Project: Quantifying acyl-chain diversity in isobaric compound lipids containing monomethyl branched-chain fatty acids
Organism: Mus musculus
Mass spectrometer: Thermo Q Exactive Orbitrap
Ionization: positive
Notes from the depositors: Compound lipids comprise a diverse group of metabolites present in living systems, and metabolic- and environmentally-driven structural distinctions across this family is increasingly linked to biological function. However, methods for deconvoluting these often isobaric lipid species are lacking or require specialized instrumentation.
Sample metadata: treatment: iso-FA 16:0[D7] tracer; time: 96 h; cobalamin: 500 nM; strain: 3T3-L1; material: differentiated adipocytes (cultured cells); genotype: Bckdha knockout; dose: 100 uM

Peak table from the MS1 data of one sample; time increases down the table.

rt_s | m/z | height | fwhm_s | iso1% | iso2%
1349 | 749.5481 | 4.1e5 | 7 | - | -
1349 | 822.7543 | 3.8e5 | 6 | - | -
1349 | 654.5668 | 3.4e5 | 3 | - | -
1349 | 772.6227 | 3.3e5 | 5 | 70 | 30
1352 | 760.6451 | 5.4e5 | 29 | 56 | -
1353 | 630.6183 | 3.2e6 | 7 | 46 | 12
1353 | 648.6292 | 2.8e6 | 6 | 52 | 16
1353 | 713.5688 | 2.4e6 | 20 | 46 | 13
1353 | 670.6123 | 1.2e6 | 4 | 53 | 14
1353 | 729.5430 | 4.2e5 | 18 | 44 | 26
1354 | 738.6602 | 3.4e6 | 7 | 51 | -
1354 | 724.6445 | 3.1e6 | 8 | 48 | -
1354 | 752.6758 | 2.7e6 | 8 | 53 | 16
1354 | 766.6915 | 2.1e6 | 7 | 53 | 16
1354 | 409.3308 | 1.8e6 | 7 | 27 | -
1354 | 703.5269 | 1.7e6 | 7 | 44 | 17
1354 | 850.7484 | 8.3e5 | 8 | 64 | -
1354 | 869.7929 | 6.5e5 | 7 | 55 | -
1354 | 874.7493 | 4.0e5 | 7 | 62 | -
1355 | 577.5190 | 1.0e6 | 6 | 42 | 12
1355 | 556.5312 | 6.5e5 | 9 | 35 | -
1355 | 845.7929 | 5.7e5 | 11 | 73 | 33
1355 | 1203.3358 | 4.1e5 | 5 | 95 | 74
1356 | 712.6434 | 3.7e6 | 6 | 48 | 12
1356 | 698.6287 | 3.0e6 | 7 | 48 | 12
1356 | 726.6599 | 2.8e6 | 7 | 61 | 16
1356 | 740.6752 | 2.4e6 | 6 | 46 | 15
1356 | 551.5033 | 1.5e6 | 6 | 37 | 11
1356 | 677.5116 | 1.3e6 | 7 | 46 | 14
1356 | 727.5851 | 4.8e5 | 15 | 55 | -
1356 | 1326.1024 | 4.1e5 | 5 | 96 | 44
1356 | 1202.3351 | 3.4e5 | 6 | - | -
1357 | 786.6340 | 6.2e5 | 6 | 49 | -
1357 | 1051.8155 | 3.5e5 | 7 | 82 | 25
1359 | 703.6573 | 1.1e6 | 9 | 48 | 23
1360 | 677.6415 | 1.1e6 | 7 | 48 | 11
1360 | 888.7650 | 6.3e5 | 8 | 64 | -
1360 | 729.6727 | 4.3e5 | 10 | 47 | -
1360 | 753.6003 | 4.0e5 | 9 | 57 | -
1361 | 869.7198 | 1.2e6 | 10 | 53 | 17
1361 | 575.5032 | 8.1e5 | 10 | 41 | -
1361 | 724.7159 | 6.7e5 | 10 | 45 | -
1362 | 862.7493 | 1.9e6 | 9 | 60 | -
1362 | 864.7640 | 1.4e6 | 10 | 61 | -
1362 | 890.7802 | 6.6e5 | 8 | 63 | -
1363 | 549.4879 | 2.2e6 | 9 | 39 | -
1363 | 838.7489 | 2.2e6 | 10 | 58 | 21
1363 | 843.7045 | 2.1e6 | 10 | 57 | 18
1363 | 547.4720 | 1.6e6 | 15 | 40 | -
1363 | 867.7062 | 1.2e6 | 9 | 57 | -
1363 | 866.7781 | 9.3e5 | 9 | 53 | 21
1363 | 821.7226 | 4.7e5 | 7 | - | -
1365 | 748.6443 | 3.0e6 | 13 | 50 | -
1365 | 771.7205 | 1.6e6 | 7 | 53 | -
1365 | 621.6296 | 8.6e5 | 7 | 39 | 11
1365 | 618.6182 | 6.8e5 | 7 | 42 | -
1365 | 799.7514 | 6.5e5 | 7 | 52 | -
1365 | 636.6289 | 5.6e5 | 6 | 50 | -
1365 | 785.7363 | 5.2e5 | 7 | 56 | -
1365 | 813.7680 | 4.6e5 | 7 | 54 | 20
1365 | 708.7336 | 4.3e5 | 5 | 45 | -
1366 | 722.7495 | 5.8e5 | 7 | 50 | -
1366 | 827.7833 | 4.2e5 | 8 | 62 | -
1367 | 698.7010 | 7.3e5 | 8 | 45 | 15
1367 | 722.6289 | 2.7e6 | 19 | 48 | -
1367 | 701.5690 | 7.5e5 | 8 | 43 | 38
1367 | 773.7338 | 5.5e5 | 11 | 47 | -
1368 | 654.5669 | 1.8e6 | 4 | - | -
1368 | 663.4537 | 1.8e6 | 3 | 46 | -
1368 | 764.5740 | 1.3e6 | 3 | 51 | -
1368 | 822.7546 | 1.2e6 | 3 | - | -
1368 | 565.5666 | 1.0e6 | 3 | 43 | -
1368 | 750.5592 | 9.1e5 | 3 | - | -
1368 | 593.5981 | 8.8e5 | 3 | 42 | -
1368 | 732.5534 | 8.1e5 | 7 | - | -
1368 | 786.6616 | 5.3e5 | 11 | 57 | -
1368 | 537.5361 | 3.9e5 | 3 | - | -
1368 | 787.7501 | 3.7e5 | 13 | 57 | 17
1369 | 675.5530 | 4.9e5 | 6 | 39 | -
1370 | 670.5979 | 2.9e6 | 7 | 45 | 11
1372 | 369.3360 | 6.8e5 | 6 | 20 | -
1372 | 645.5429 | 3.4e5 | 6 | 48 | -
1373 | 792.7059 | 1.8e6 | 10 | 51 | -
1373 | 806.7224 | 1.4e6 | 9 | 53 | -
1373 | 607.5656 | 1.1e6 | 5 | 44 | 10
1373 | 866.7082 | 1.0e6 | 6 | - | -
1373 | 757.5740 | 8.9e5 | 8 | 55 | 22
1373 | 640.5871 | 8.4e5 | 6 | 46 | -
1373 | 647.5581 | 8.3e5 | 7 | 41 | -
1373 | 535.5082 | 6.1e5 | 6 | 36 | -
1373 | 465.3935 | 6.1e5 | 7 | 31 | -
1373 | 840.6927 | 4.9e5 | 10 | - | -
1373 | 871.6635 | 3.4e5 | 6 | 68 | -
1373 | 817.6870 | 3.6e5 | 21 | 47 | -
1374 | 642.6030 | 5.2e5 | 7 | 41 | -
1375 | 769.7037 | 1.2e6 | 11 | 49 | -
1375 | 804.7075 | 9.0e5 | 12 | 65 | -
1375 | 833.7414 | 5.9e5 | 12 | - | -
1375 | 519.4403 | 3.7e5 | 8 | - | -
1376 | 691.6571 | 3.7e6 | 7 | 45 | 12
1376 | 790.6907 | 2.9e6 | 13 | 53 | -
1376 | 783.5903 | 7.5e5 | 10 | 55 | 23
1376 | 720.6904 | 3.6e5 | 7 | 27 | -
1377 | 812.6762 | 6.8e5 | 9 | 65 | -
1377 | 774.6601 | 4.8e5 | 17 | 48 | -
1377 | 315.3383 | 4.5e5 | 7 | 22 | -
1378 | 715.5840 | 3.6e6 | 12 | 47 | 11
1378 | 822.7534 | 1.9e6 | 3 | 56 | -
1378 | 820.7380 | 1.7e6 | 10 | - | -
1378 | 848.7688 | 1.5e6 | 3 | - | -
1378 | 766.6900 | 1.5e6 | 17 | 51 | -
1378 | 794.7220 | 1.5e6 | 12 | 59 | 34
1378 | 818.7233 | 1.2e6 | 12 | 58 | -
1378 | 846.7540 | 1.2e6 | 10 | 59 | -
1378 | 682.5978 | 9.2e5 | 3 | - | -
1378 | 781.7095 | 6.6e5 | 14 | 37 | -
1378 | 834.7509 | 6.3e5 | 3 | - | -
1378 | 731.5586 | 6.2e5 | 12 | - | -
1378 | 732.5599 | 6.0e5 | 4 | 37 | -
1378 | 825.7715 | 5.2e5 | 4 | - | -
1378 | 808.7350 | 4.9e5 | 3 | - | -
1378 | 656.5820 | 4.9e5 | 5 | - | -
1378 | 839.6954 | 4.6e5 | 7 | - | -
1379 | 878.7426 | 4.7e5 | 11 | 65 | 25
1379 | 812.7314 | 4.2e5 | 12 | 61 | 12
1380 | 832.7385 | 9.2e5 | 13 | - | -
1383 | 780.7062 | 1.5e6 | 13 | - | -
1383 | 437.3616 | 4.3e5 | 12 | - | -
1384 | 731.6882 | 2.3e6 | 8 | 53 | 16
1384 | 672.6260 | 1.9e6 | 7 | 45 | 13
1384 | 793.6310 | 1.1e6 | 9 | 48 | 19
1384 | 737.7485 | 5.1e5 | 6 | 49 | -
1384 | 751.7646 | 4.5e5 | 6 | 61 | -
1384 | 682.5973 | 4.0e5 | 4 | - | -
1384 | 654.5662 | 3.3e5 | 5 | - | -
1386 | 689.5683 | 2.5e6 | 7 | 45 | 10
1386 | 757.7034 | 1.7e6 | 17 | 50 | 24
1386 | 740.6747 | 1.5e6 | 6 | 48 | -
1386 | 411.3461 | 1.3e6 | 6 | 25 | -
1386 | 726.6559 | 1.1e6 | 14 | 45 | 14
1386 | 768.7059 | 1.0e6 | 6 | - | -
1386 | 705.6727 | 5.8e5 | 11 | 43 | -
1386 | 576.5064 | 3.5e5 | 21 | - | -
1387 | 754.6907 | 1.3e6 | 6 | 50 | 16
1387 | 705.5421 | 4.8e5 | 6 | 46 | -
1387 | 732.6157 | 3.3e5 | 8 | 59 | -
1387 | 873.8222 | 5.4e5 | 9 | 52 | 24
1387 | 878.7795 | 4.6e5 | 11 | 62 | -
1388 | 871.8067 | 5.4e5 | 10 | 53 | -
1388 | 852.7632 | 4.8e5 | 12 | 53 | -
1388 | 558.5470 | 4.5e5 | 7 | 38 | -
1388 | 783.7190 | 4.3e5 | 17 | 58 | -
1388 | 847.8065 | 3.3e5 | 11 | 64 | -
1389 | 800.7151 | 2.8e6 | 6 | 54 | 15
1389 | 786.6997 | 2.2e6 | 8 | 51 | -
1389 | 721.5769 | 1.2e6 | 8 | 49 | 13
1389 | 838.6914 | 9.3e5 | 9 | 60 | -
1389 | 772.6840 | 5.6e5 | 6 | 55 | -
1389 | 744.6536 | 4.7e5 | 6 | 48 | -
1389 | 869.6626 | 4.3e5 | 8 | 66 | -
1390 | 864.7069 | 2.0e6 | 7 | 59 | 23
1390 | 876.7666 | 5.5e5 | 10 | 48 | -
1391 | 755.6153 | 2.5e6 | 8 | 51 | 12
1391 | 834.7530 | 6.8e5 | 8 | 54 | 19
1391 | 797.6057 | 4.6e5 | 10 | 57 | -
1391 | 822.7430 | 3.9e5 | 12 | - | -
1392 | 781.6310 | 2.9e6 | 8 | 53 | 15
1392 | 804.7070 | 2.1e6 | 8 | 52 | -
1392 | 832.7391 | 8.8e5 | 8 | 56 | -
1392 | 846.7560 | 8.5e5 | 9 | - | -
1392 | 860.7696 | 5.6e5 | 9 | 67 | 22
1392 | 771.5894 | 4.1e5 | 8 | 60 | -
1393 | 856.6019 | 1.6e6 | 6 | 60 | 107
1393 | 587.5029 | 8.5e5 | 8 | 45 | 10
1393 | 729.5997 | 8.4e5 | 10 | 48 | -
1393 | 780.7789 | 8.4e5 | 7 | 51 | 23
1393 | 830.5860 | 6.3e5 | 8 | 55 | 100
1393 | 826.6911 | 3.3e5 | 10 | 52 | -
1394 | 698.6289 | 8.3e5 | 17 | - | -
1394 | 892.7951 | 6.4e5 | 13 | 61 | -
1394 | 808.8105 | 4.6e5 | 6 | 43 | 19
1394 | 751.7358 | 4.1e5 | 6 | - | -
1394 | 822.8259 | 3.7e5 | 7 | 51 | -
1395 | 866.7790 | 1.4e6 | 12 | 55 | -
1395 | 726.7321 | 1.2e6 | 10 | 48 | 12
1395 | 871.7342 | 1.2e6 | 10 | 57 | 16
1395 | 575.5028 | 8.5e5 | 21 | - | -
1395 | 577.5189 | 7.6e5 | 20 | 46 | 14
1395 | 865.7669 | 7.0e5 | 19 | - | -
1395 | 778.7626 | 5.7e5 | 14 | 59 | -
1395 | 894.8090 | 4.3e5 | 13 | 59 | -
1395 | 897.7506 | 4.0e5 | 18 | 66 | 20
1397 | 890.7798 | 7.3e5 | 10 | 64 | -
1397 | 699.6312 | 3.8e5 | 17 | 33 | -
1398 | 864.7640 | 1.1e6 | 20 | - | -
1398 | 551.5033 | 9.8e5 | 9 | 45 | -
1398 | 840.7633 | 8.3e5 | 11 | 52 | 16
1398 | 895.7387 | 7.2e5 | 9 | - | -
1399 | 845.7186 | 9.8e5 | 8 | 46 | 9
1399 | 890.7233 | 4.1e5 | 7 | 59 | -
1399 | 652.6597 | 4.0e5 | 7 | 39 | -
1400 | 873.6787 | 6.8e5 | 7 | 56 | 20
1400 | 870.7245 | 6.4e5 | 19 | - | -
1400 | 500.4685 | 6.0e5 | 8 | 44 | -
1400 | 827.7819 | 1.8e6 | 9 | 64 | -
1400 | 841.7983 | 1.6e6 | 9 | 61 | 17
1400 | 813.7664 | 1.4e6 | 9 | 60 | -
1400 | 855.8138 | 1.3e6 | 9 | 57 | 19
1400 | 792.6494 | 1.1e6 | 8 | 42 | 14
1400 | 770.7130 | 9.8e5 | 9 | - | -
1400 | 875.7673 | 9.1e5 | 6 | - | -
1401 | 814.6916 | 3.4e6 | 13 | 54 | -
1401 | 819.6475 | 7.4e5 | 12 | 53 | -
1401 | 849.7527 | 3.4e5 | 15 | - | -
1402 | 840.7081 | 2.9e6 | 7 | 57 | -
1402 | 787.7506 | 1.3e6 | 7 | 55 | 30
1402 | 766.6333 | 7.6e5 | 6 | 48 | -
1402 | 785.7353 | 5.3e5 | 9 | 63 | -
1402 | 759.7203 | 5.0e5 | 7 | 51 | -
1402 | 474.4532 | 3.9e5 | 7 | 36 | -
1403 | 801.7647 | 2.1e6 | 7 | 46 | 18
1403 | 815.7808 | 1.7e6 | 8 | 56 | 20
1403 | 829.7967 | 1.3e6 | 8 | 53 | 21
1403 | 744.6982 | 8.6e5 | 7 | - | -
1403 | 845.6622 | 7.6e5 | 7 | 56 | 35
1403 | 544.5676 | 4.7e5 | 6 | 37 | -
1403 | 528.4998 | 3.6e5 | 8 | 40 | -
1403 | 391.2573 | 3.3e5 | 200 | - | -
1404 | 802.6908 | 1.9e6 | 25 | 54 | -
1404 | 682.5967 | 5.6e5 | 3 | - | -
1404 | 466.3795 | 3.7e5 | 231 | - | -
1404 | 656.5827 | 3.7e5 | 3 | - | -
1404 | 472.4374 | 3.6e5 | 6 | 26 | -
1405 | 817.6099 | 3.4e6 | 6 | 65 | 17
1405 | 854.7020 | 8.5e5 | 6 | 66 | -
1405 | 852.7077 | 7.1e5 | 9 | 53 | -
1405 | 839.6660 | 6.7e5 | 5 | - | -
1405 | 882.7307 | 6.1e5 | 5 | 61 | -
1405 | 896.7446 | 5.3e5 | 18 | - | -
1405 | 833.5845 | 5.0e5 | 4 | 43 | -
1405 | 826.7717 | 4.8e5 | 5 | - | -
1405 | 467.3150 | 4.4e5 | 6 | 43 | -
1405 | 645.4868 | 4.3e5 | 6 | 47 | -
1405 | 853.8001 | 3.7e5 | 5 | - | -
1405 | 535.3781 | 3.6e5 | 7 | 55 | -
1405 | 603.4402 | 3.4e5 | 7 | - | -
1405 | 880.7602 | 3.4e5 | 18 | 76 | -
1406 | 840.6825 | 1.7e6 | 3 | 61 | -
1406 | 713.5484 | 4.1e5 | 7 | 42 | -
1406 | 577.4253 | 3.7e5 | 6 | - | -
1406 | 399.2518 | 3.4e5 | 7 | - | -
1407 | 894.7368 | 8.8e5 | 8 | - | -
1407 | 721.6950 | 5.7e5 | 10 | - | -
1407 | 840.7634 | 6.5e5 | 6 | 58 | -
1408 | 493.4246 | 3.0e6 | 7 | 36 | 9
1409 | 806.7221 | 3.6e6 | 10 | - | -
1409 | 804.7058 | 2.2e6 | 9 | 66 | -
1409 | 1542.2897 | 1.5e6 | 7 | 105 | 66
1409 | 1568.3053 | 1.4e6 | 6 | 110 | 56
1409 | 853.6070 | 5.4e5 | 10 | - | -
1410 | 811.6197 | 3.6e6 | 9 | 40 | 14
1410 | 521.4565 | 1.6e6 | 8 | 40 | -
1410 | 785.6063 | 1.4e6 | 12 | 59 | 16
1410 | 863.6344 | 5.4e5 | 10 | 42 | -
1410 | 773.6635 | 5.3e5 | 6 | 53 | -
1410 | 534.4516 | 3.9e5 | 95 | - | -
1410 | 747.6473 | 3.4e5 | 6 | - | -
1411 | 808.7365 | 2.9e6 | 9 | 56 | 16
1411 | 794.7176 | 2.7e6 | 11 | 49 | 26
1411 | 467.4090 | 9.3e5 | 7 | 31 | -
1411 | 766.7580 | 6.4e5 | 8 | 45 | -
1411 | 590.4253 | 4.5e5 | 38 | - | -
1411 | 668.6189 | 3.5e5 | 7 | - | -
1411 | 1490.2560 | 3.3e5 | 9 | 131 | -
1412 | 781.7103 | 1.0e6 | 8 | - | -
1412 | 1516.2735 | 8.7e5 | 8 | 111 | 58
1412 | 740.7444 | 4.0e5 | 8 | - | -
1412 | 854.6088 | 3.8e5 | 9 | - | -
1413 | 840.7070 | 3.2e6 | 8 | 56 | -
1413 | 871.6785 | 1.4e6 | 8 | 81 | 58
1413 | 465.3933 | 8.0e5 | 8 | 36 | -
1413 | 759.5886 | 6.0e5 | 10 | 50 | -
1413 | 845.6616 | 5.5e5 | 8 | - | -
1413 | 537.5233 | 9.2e5 | 5 | 34 | -
1413 | 369.3357 | 7.2e5 | 9 | 32 | -
1414 | 642.6020 | 7.3e5 | 5 | 45 | -
1415 | 942.7541 | 3.9e5 | 6 | 75 | 23
1415 | 491.4090 | 3.5e5 | 10 | - | -
1417 | 439.3776 | 4.5e5 | 8 | 29 | -
1418 | 717.5992 | 9.5e5 | 7 | 42 | 11
1418 | 878.7219 | 5.5e5 | 9 | 71 | -
1419 | 873.7681 | 3.1e6 | 9 | - | -
1419 | 845.7423 | 2.3e6 | 8 | - | -
1419 | 899.7823 | 1.7e6 | 8 | 87 | -
1419 | 872.7697 | 1.6e6 | 9 | - | -
1419 | 886.7856 | 1.5e6 | 8 | 67 | -
1419 | 858.7542 | 1.2e6 | 9 | 77 | -
1419 | 414.2690 | 1.1e6 | 22 | - | -
1419 | 828.7059 | 1.1e6 | 14 | 62 | -
1419 | 837.6372 | 1.0e6 | 8 | 63 | -
1419 | 782.7197 | 6.4e5 | 13 | - | -
1419 | 769.7074 | 3.7e5 | 13 | - | -
1420 | 733.7039 | 1.8e6 | 8 | 45 | 12
1420 | 855.8134 | 6.7e5 | 9 | 63 | -
1420 | 904.7382 | 4.5e5 | 6 | 65 | -
1420 | 869.8303 | 4.0e5 | 7 | 54 | -
1420 | 784.7280 | 4.0e5 | 8 | - | -
1421 | 841.7974 | 6.1e5 | 7 | 65 | -
1421 | 827.7814 | 5.9e5 | 8 | - | -
1421 | 829.7960 | 4.9e5 | 9 | - | -
1421 | 843.8109 | 4.0e5 | 8 | 54 | -
1421 | 866.7764 | 3.4e5 | 8 | 60 | -
1422 | 865.6614 | 1.5e6 | 7 | 50 | 106
1422 | 813.7664 | 1.5e6 | 8 | 52 | -
1422 | 811.7502 | 1.3e6 | 18 | 64 | -
1422 | 429.2395 | 4.1e5 | 21 | 36 | -
1422 | 801.7671 | 3.6e5 | 8 | 80 | -
1423 | 920.7693 | 1.7e6 | 8 | 60 | -
1423 | 913.6674 | 7.1e5 | 8 | 59 | 31
1423 | 962.8164 | 6.7e5 | 7 | 59 | 27
1423 | 976.8323 | 5.4e5 | 7 | 67 | 30
1423 | 934.7851 | 5.1e5 | 7 | 65 | -
1423 | 839.6433 | 3.7e5 | 11 | 43 | 102
1424 | 761.8071 | 8.0e5 | 6 | 49 | 12
1424 | 948.8009 | 7.2e5 | 7 | 70 | -
1424 | 391.3103 | 3.3e5 | 231 | - | -
1425 | 871.6777 | 1.7e6 | 9 | 52 | -
1425 | 209.0807 | 9.3e5 | 237 | - | -
1425 | 936.7992 | 3.6e5 | 9 | 51 | -
1426 | 778.7656 | 5.4e5 | 10 | - | -
1426 | 848.7689 | 3.6e6 | 10 | - | -
1426 | 834.7533 | 3.5e6 | 10 | 59 | -
1426 | 840.7069 | 1.9e6 | 7 | 60 | -
1426 | 507.4401 | 1.9e6 | 8 | 38 | -
1426 | 845.6617 | 4.0e5 | 5 | 63 | -
1427 | 757.6309 | 2.7e6 | 9 | 58 | 16
1427 | 862.7845 | 2.7e6 | 10 | 59 | 18
1427 | 799.6209 | 1.6e6 | 10 | 47 | 19
1427 | 825.6374 | 6.2e5 | 10 | 61 | 25
1427 | 773.6053 | 5.8e5 | 9 | 46 | -
1427 | 533.4560 | 3.9e5 | 9 | - | -
1428 | 479.3921 | 2.8e6 | 210 | - | -
1428 | 822.7520 | 1.6e6 | 10 | - | -
1428 | 833.7415 | 1.5e6 | 10 | - | -
1428 | 888.7999 | 8.0e5 | 11 | 61 | 19
1428 | 481.4245 | 3.7e5 | 8 | 39 | -
1429 | 884.6331 | 1.3e6 | 7 | 54 | 94
1429 | 779.7686 | 1.1e6 | 8 | - | -
1429 | 854.7224 | 8.7e5 | 16 | 67 | -
1429 | 836.8404 | 8.0e5 | 8 | 51 | -
1429 | 864.8721 | 5.6e5 | 8 | 74 | 23
1430 | 726.6599 | 3.4e6 | 9 | 44 | 13
1430 | 823.7520 | 2.5e6 | 27 | - | -
1430 | 808.8083 | 1.7e6 | 9 | 52 | 19
1430 | 918.7542 | 1.1e6 | 10 | 72 | -
1430 | 850.8564 | 7.9e5 | 8 | 62 | 17
1430 | 822.8247 | 6.5e5 | 7 | 57 | -
1430 | 898.7865 | 6.3e5 | 14 | - | -
1430 | 926.8162 | 4.1e5 | 9 | - | -
1430 | 863.6564 | 3.8e5 | 13 | - | -
1431 | 860.6157 | 3.2e6 | 6 | 48 | 13
1431 | 847.6776 | 2.6e6 | 13 | 58 | 21
1431 | 912.7993 | 6.3e5 | 16 | 51 | 27
1431 | 884.7701 | 5.1e5 | 9 | 70 | -
1431 | 863.5725 | 3.8e5 | 5 | 57 | 102
1432 | 858.6172 | 2.8e6 | 6 | 63 | -
1432 | 857.7415 | 6.2e5 | 8 | - | -
1433 | 834.6000 | 5.7e5 | 6 | 33 | -
1433 | 832.6020 | 4.2e5 | 8 | 44 | -
1433 | 835.6786 | 4.0e5 | 10 | - | -
1433 | 1566.3665 | 3.4e5 | 7 | - | -
1435 | 903.8014 | 6.6e5 | 9 | 57 | -
1436 | 832.8092 | 1.0e6 | 9 | 54 | -
1436 | 794.6664 | 9.8e5 | 6 | - | -
1436 | 924.8005 | 7.1e5 | 8 | - | -
1436 | 910.7843 | 5.9e5 | 8 | 72 | -
1436 | 862.6658 | 4.5e5 | 8 | - | -
1436 | 872.8366 | 4.0e5 | 6 | - | -
1437 | 820.6800 | 2.9e6 | 8 | 45 | 19
1437 | 815.7807 | 2.7e6 | 8 | 52 | -
1437 | 813.7661 | 2.0e6 | 9 | 59 | -
1437 | 900.7112 | 9.1e5 | 7 | 58 | 35
1437 | 938.8152 | 8.1e5 | 8 | 76 | -
1437 | 922.7855 | 4.7e5 | 4 | - | -
1438 | 502.4840 | 1.5e6 | 9 | 36 | -
1438 | 1560.4069 | 1.3e6 | 5 | 100 | 52
1438 | 952.8290 | 5.9e5 | 7 | 58 | -
1438 | 889.6693 | 5.3e5 | 6 | 61 | -
1438 | 782.7246 | 5.1e5 | 6 | - | -
1438 | 908.7933 | 3.6e5 | 11 | - | -
1439 | 772.7287 | 3.0e6 | 7 | - | -
1439 | 556.5311 | 2.8e6 | 7 | 42 | -
1439 | 1586.4241 | 1.2e6 | 7 | 130 | 90
1439 | 800.6750 | 9.7e5 | 19 | - | -
1439 | 500.4688 | 6.7e5 | 8 | - | -
1439 | 407.2558 | 6.3e5 | 154 | - | -
1439 | 549.4885 | 6.0e5 | 11 | - | -
1439 | 788.7533 | 5.0e5 | 6 | 75 | -
1439 | 1534.3926 | 4.8e5 | 4 | 81 | -
1439 | 795.6695 | 4.6e5 | 5 | - | -
